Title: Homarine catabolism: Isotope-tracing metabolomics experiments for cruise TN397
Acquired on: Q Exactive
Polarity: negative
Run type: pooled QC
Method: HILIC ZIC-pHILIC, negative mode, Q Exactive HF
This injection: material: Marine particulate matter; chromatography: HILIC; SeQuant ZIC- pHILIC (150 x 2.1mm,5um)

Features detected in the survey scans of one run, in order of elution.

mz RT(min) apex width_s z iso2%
160.0836 1.85 8.8e4 10 - -
169.0864 1.85 7.8e4 6 - -
228.0698 1.85 7.7e4 38 - -
150.0300 1.85 7.5e4 31 - -
173.1176 1.85 7.3e4 4 - -
125.0711 1.85 7.2e4 14 - -
287.1291 1.85 6.9e4 7 - -
96.0192 1.85 6.1e4 5 - -
164.0459 1.85 5.5e4 9 - -
159.0303 1.85 3.8e4 6 - -
154.0866 1.86 1.4e5 23 - -
82.9598 1.86 9.7e4 37 - -
107.0491 1.86 7.1e4 21 - -
124.0588 1.86 4.5e4 5 - -
213.0888 1.88 9.6e4 5 - -
149.0824 1.88 8.1e4 13 - -
239.1061 1.88 5.9e4 31 - -
187.0978 1.88 5.6e4 8 - -
238.1277 1.88 5.1e4 10 - -
176.0822 1.88 4.4e4 5 - -
159.0669 1.89 4.5e5 13 - -
93.0083 1.89 4.1e5 12 - -
67.0289 1.89 3.4e5 12 - -
134.0714 1.89 2.9e5 11 - -
175.0618 1.89 2.7e5 24 - -
84.0192 1.89 2.5e5 12 - -
107.0370 1.89 1.8e5 15 - -
305.1247 1.89 1.5e5 8 - -
76.0028 1.89 1.5e5 12 - -
163.0393 1.89 1.3e5 6 - -
127.0503 1.89 1.3e5 11 - -
94.0035 1.89 1.1e5 10 - -
147.0304 1.89 1.1e5 5 - -
146.0463 1.89 1.0e5 17 - -
187.0732 1.89 9.7e4 22 - -
119.0353 1.89 9.4e4 15 - -
137.0460 1.89 9.3e4 9 - -
166.0615 1.89 9.2e4 5 - -
191.0933 1.89 9.2e4 18 - -
93.0447 1.89 8.9e4 6 - -
112.0506 1.89 8.6e4 15 - -
139.0504 1.89 7.8e4 16 - -
183.0668 1.89 7.8e4 19 - -
204.0887 1.89 6.2e4 24 - -
171.0670 1.91 4.1e5 26 - -
184.0624 1.91 1.5e5 7 - -
138.0300 1.91 1.1e5 18 - -
215.0926 1.91 8.6e4 9 - -
151.0505 1.91 7.6e4 26 - -
210.0782 1.91 7.2e4 15 - -
99.0552 1.91 6.7e4 15 - -
93.0334 1.92 4.6e5 178 - -
138.0188 1.92 1.8e5 10 - -
156.0559 1.92 1.4e5 12 - -
142.0402 1.92 1.1e5 25 - -
174.0667 1.92 1.0e5 11 - -
188.0574 1.92 8.7e4 9 - -
158.0716 1.92 8.5e4 26 - -
155.0354 1.92 7.7e4 31 - -
431.2442 1.92 7.4e4 16 - -
135.9700 1.94 1.1e5 75 - -
225.0892 1.94 9.3e4 25 - -
170.9962 1.94 7.8e4 9 - -
165.0186 1.94 6.9e4 16 - -
96.9419 1.94 5.7e4 9 - -
228.0888 1.94 5.4e4 10 - -
108.0445 1.94 4.4e4 4 - -
235.1212 1.95 8.6e4 43 - -
115.0502 1.95 6.7e4 24 - -
131.0704 1.97 4.0e5 6 - -
123.0666 1.97 1.7e5 11 - -
219.0521 1.97 1.1e5 5 - -
61.0037 1.98 1.7e5 14 - -
241.0720 1.98 6.6e4 9 - -
113.0597 1.98 5.6e4 5 - -
99.0077 1.98 5.5e4 6 - -
157.0863 2.01 1.6e5 23 - -
239.1400 2.01 7.9e4 34 - -
203.0928 2.03 6.1e4 19 - -
336.3275 2.03 5.6e4 13 - -
173.1177 2.05 1.7e5 6 - -
215.1180 2.05 1.6e5 16 - -
245.1031 2.05 1.5e5 11 - -
291.1090 2.05 7.8e4 9 - -
293.1512 2.05 5.8e4 8 - -
96.0192 2.05 4.2e4 9 - -
157.0114 2.06 6.2e4 10 - -
199.1048 2.08 9.4e4 18 - -
211.9119 2.08 6.7e4 13 - -
248.7660 2.08 6.2e4 13 - -
226.9817 2.08 4.7e4 7 - -
109.9409 2.09 8.5e4 17 - -
123.0190 2.09 7.5e4 15 - -
108.0445 2.09 6.6e4 21 - -
199.0732 2.09 5.4e4 14 - -
115.0390 2.11 1.9e5 7 - -
91.0387 2.11 5.9e4 8 - -
215.6198 2.11 5.9e4 9 - -
139.9372 2.12 9.7e4 17 - -
239.1400 2.12 6.8e4 13 - -
293.1762 2.12 6.2e4 27 - -
112.9845 2.12 4.8e4 8 - -
193.1077 2.14 2.1e5 6 - -
151.0392 2.14 1.5e5 6 - -
162.9022 2.14 1.3e5 7 - -
213.0890 2.14 1.2e5 6 - -
105.0546 2.14 9.9e4 6 - -
164.8992 2.14 8.5e4 6 - -
121.0590 2.14 7.0e4 7 - -
176.0823 2.14 5.5e4 19 - -
235.1088 2.15 6.2e4 7 - -
261.1347 2.17 5.0e4 5 - -
174.0666 2.18 8.3e4 13 - -
156.0560 2.18 8.2e4 12 - -
164.0459 2.18 6.4e4 10 - -
149.0825 2.18 6.2e4 7 - -
117.0199 2.18 4.8e4 11 - -
122.0349 2.20 3.4e5 16 - -
65.9974 2.20 3.3e5 4 - -
61.0270 2.20 1.3e5 36 - -
283.1190 2.20 1.3e5 10 - -
79.0290 2.20 1.2e5 42 - -
95.9511 2.20 6.3e4 14 - -
142.0402 2.20 5.8e4 14 - -
218.1046 2.20 4.6e4 6 - -
169.0864 2.21 8.9e4 17 - -
93.0178 2.23 2.6e5 5 - -
199.0610 2.23 2.0e5 5 - -
91.9560 2.23 1.3e5 5 - -
131.0703 2.23 6.7e4 9 - -
123.9782 2.23 5.9e4 32 - -
92.0205 2.24 3.8e5 5 - -
201.1241 2.24 2.8e5 6 - -
156.9957 2.24 9.5e4 5 - -
238.1277 2.24 6.7e4 12 - -
173.0450 2.26 1.9e5 7 - -
158.0815 2.26 8.4e4 5 - -
150.0010 2.27 3.6e5 5 - -
98.0236 2.27 3.1e5 110 - -
187.0609 2.27 2.8e5 6 - -
159.1019 2.27 1.7e5 4 - -
152.9855 2.27 1.4e5 5 - -
231.1349 2.27 1.3e5 7 - -
143.0704 2.27 1.3e5 7 - -
225.1607 2.27 8.7e4 5 - -
141.0548 2.27 6.6e4 4 - -
115.0058 2.27 4.7e4 10 - -
117.0547 2.29 3.0e5 5 - -
187.1083 2.29 2.7e5 5 - -
99.0076 2.29 2.3e5 4 - -
111.0077 2.29 1.5e5 4 - -
99.0440 2.29 1.4e5 6 - -
417.2286 2.29 1.4e5 5 - -
61.0030 2.29 1.3e5 5 - -
201.0768 2.29 1.3e5 14 - -
258.1459 2.29 1.2e5 4 - -
215.0999 2.29 1.1e5 5 - -
187.0973 2.29 9.7e4 9 - -
111.0441 2.29 7.1e4 5 - -
109.0287 2.29 3.8e4 7 - -
129.0547 2.30 3.7e5 5 - -
207.1023 2.30 2.0e5 6 - -
186.1128 2.30 1.6e5 4 - -
217.1192 2.30 7.3e4 10 - -
230.1047 2.30 4.8e4 9 - -
289.0931 2.32 1.6e5 5 - -
103.0026 2.32 5.7e4 12 - -
88.9869 2.33 2.2e5 24 - -
308.0482 2.33 1.6e5 30 - -
143.0341 2.33 1.1e5 6 - -
183.0668 2.33 9.2e4 9 - -
96.9412 2.33 7.6e4 57 - -
226.9777 2.33 5.0e4 23 - -
196.9228 2.36 1.7e5 11 - -
174.9369 2.36 8.8e4 15 - -
176.9970 2.39 5.6e4 6 - -
158.0716 2.39 4.7e4 7 - -
96.9088 2.41 1.6e5 5 - -
97.0091 2.41 9.3e4 13 - -
134.0462 2.41 5.2e4 6 - -
248.7667 2.41 5.1e4 4 - -
191.0932 2.42 8.4e4 5 - -
102.0549 2.44 1.9e5 150 - -
96.9836 2.44 3.6e4 6 - -
157.0114 2.45 6.1e4 10 - -
90.9702 2.48 8.9e4 36 - -
214.0776 2.48 6.3e4 13 - -
82.9598 2.50 6.2e4 34 - -
164.0823 2.50 6.0e4 13 - -
117.0546 2.51 5.2e4 15 - -
144.9745 2.51 5.1e4 19 - -
93.0195 2.51 4.0e4 6 - -
154.9979 2.53 7.1e4 10 - -
206.0463 2.54 4.2e4 5 - -
122.0349 2.56 2.9e5 7 - -
209.0453 2.56 4.7e4 7 - -
109.9409 2.58 5.9e4 7 - -
129.0296 2.58 4.7e4 16 - -
134.0544 2.58 4.0e4 7 - -
189.0888 2.58 3.6e4 8 - -
